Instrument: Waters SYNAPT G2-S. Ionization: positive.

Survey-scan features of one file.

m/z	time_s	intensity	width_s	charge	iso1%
191.103	394	6.2e2	22	-	-
343.160	394	4.1e2	20	-	-
221.019	394	4.0e2	21	-	-
244.128	395	1.3e3	6	-	-
270.063	395	8.9e2	9	-	-
210.076	395	5.4e2	12	-	-
289.139	395	5.3e2	5	-	-
117.055	395	4.6e2	6	-	-
147.076	395	4.6e2	9	-	-
130.050	396	1.6e3	10	-	-
282.152	396	1.1e3	10	-	-
271.129	396	5.2e2	4	-	-
227.102	396	4.0e2	9	-	-
173.092	397	1.2e3	32	-	-
296.066	397	1.1e3	12	-	-
198.112	397	4.7e2	36	-	-
188.091	397	4.7e2	6	-	-
350.101	398	1.5e3	9	-	-
275.069	398	1.3e3	9	-	-
453.143	398	1.2e3	4	-	-
345.176	398	7.5e2	7	-	-
395.095	398	7.4e2	20	-	-
302.183	398	6.4e2	10	1	25
121.029	398	5.1e2	25	-	-
138.022	398	5.0e2	7	-	-
187.108	399	1.9e3	8	-	-
302.181	399	1.1e3	8	1	15
332.094	399	9.4e2	9	-	-
338.170	399	7.8e2	6	-	-
167.034	399	6.9e2	8	-	-
348.070	399	5.5e2	11	-	-
141.102	399	5.2e2	6	-	-
179.033	399	4.5e2	5	-	-
197.081	399	4.5e2	9	-	-
242.084	399	3.9e2	10	-	-
114.066	399	3.7e2	7	-	-
170.081	400	1.1e3	8	-	-
330.190	400	8.9e2	10	1	29
426.197	400	3.9e2	23	-	-
292.101	401	9.1e2	24	-	-
